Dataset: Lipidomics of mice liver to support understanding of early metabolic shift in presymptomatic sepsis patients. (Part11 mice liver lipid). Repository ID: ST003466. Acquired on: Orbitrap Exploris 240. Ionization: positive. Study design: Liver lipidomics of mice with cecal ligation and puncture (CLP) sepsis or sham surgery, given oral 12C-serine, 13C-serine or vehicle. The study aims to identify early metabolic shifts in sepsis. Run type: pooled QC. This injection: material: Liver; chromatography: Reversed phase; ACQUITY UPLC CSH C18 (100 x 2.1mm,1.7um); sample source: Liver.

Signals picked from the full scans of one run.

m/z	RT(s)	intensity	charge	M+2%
1174.783	437	1.2e6	-	-
740.522	437	1.1e6	-	-
1175.279	437	7.2e5	-	-
623.502	437	2.1e6	-	-
1183.800	437	2.0e6	-	-
203.081	438	1.8e6	-	-
802.474	438	1.8e6	-	-
792.519	438	1.5e6	-	-
801.544	438	1.5e6	1	-
794.058	439	1.9e6	-	-
862.289	439	1.6e6	-	-
793.518	439	1.3e6	-	-
866.524	439	1.3e6	-	-
1184.316	439	1.2e6	-	-
855.662	439	1.0e6	-	-
818.568	439	8.7e5	-	-
805.050	440	1.3e6	-	-
702.214	441	8.8e5	-	-
938.532	442	5.3e5	-	-
870.460	442	4.0e5	-	-
872.539	443	8.3e5	1	-
986.215	443	5.6e5	-	-
966.530	443	5.3e5	-	-
988.217	443	5.1e5	-	-
807.069	443	4.4e5	-	-
828.554	443	4.9e5	-	-
890.532	443	3.0e5	-	-
445.120	444	3.8e5	-	-
371.240	445	4.1e5	-	-
224.128	445	9.9e5	-	-
1062.222	445	3.0e5	-	-
808.683	446	1.2e6	-	-
892.538	446	6.4e5	1	-
704.213	447	4.9e5	-	-
857.184	447	3.9e6	1	70
873.160	447	3.2e6	-	-
874.161	447	3.0e6	1	44
749.533	447	7.2e5	-	-
906.314	447	5.2e5	-	-
705.591	448	3.0e6	1	13
864.230	448	1.3e6	1	70
788.233	448	1.0e6	1	59
536.504	448	8.6e5	-	-
893.261	448	7.1e5	-	-
822.189	448	6.8e5	-	-
690.214	448	5.0e5	-	-
756.553	448	4.4e5	-	-
518.493	448	4.3e5	-	-
423.770	448	4.2e5	-	-
202.400	448	3.8e5	-	-
223.064	448	3.7e5	-	-
846.541	448	3.3e6	1	37
839.196	448	2.6e6	-	-
878.243	448	2.2e6	1	-
834.219	448	6.6e5	1	-
801.162	448	6.3e5	-	-
202.149	449	4.9e5	-	-
687.218	450	3.5e6	1	-
880.590	450	2.5e6	1	-
766.563	450	1.7e6	1	-
803.055	450	8.3e5	-	-
700.575	450	1.4e6	-	-
770.563	452	2.9e6	-	-
794.033	452	1.2e6	-	-
1157.828	453	2.1e6	-	-
831.655	453	1.2e6	-	-
1156.321	454	4.3e6	1	-
843.523	454	2.3e6	-	-
771.063	455	1.6e6	-	-
842.521	456	3.1e6	-	-
1159.337	456	2.8e6	2	-
812.040	456	1.6e6	-	-
1190.823	456	1.6e6	2	-
836.610	456	1.5e6	-	-
1148.337	457	4.4e6	2	-
769.556	457	3.9e6	2	-
711.205	457	1.2e6	-	-
398.762	458	2.0e6	2	-
1160.840	458	1.9e6	-	-
1199.309	458	1.5e6	-	-
725.166	458	1.3e6	-	-
1221.303	458	9.5e5	-	-
811.540	458	1.7e6	-	-
1182.333	458	1.6e6	2	-
802.245	458	1.4e6	-	-
803.249	458	1.2e6	-	-
781.056	459	2.8e6	-	-
1206.827	459	1.1e6	-	-
1190.323	459	1.0e6	-	-
848.542	460	2.1e6	1	-
744.258	460	2.0e6	1	62
1161.343	460	6.7e5	2	-
863.283	460	5.6e5	-	-
818.276	460	3.1e6	1	63
797.161	460	2.1e6	1	69
781.188	460	2.0e6	1	67
690.509	460	1.0e6	-	-
833.293	460	7.7e5	-	-
1195.835	460	7.2e5	-	-
832.297	460	6.3e5	-	-
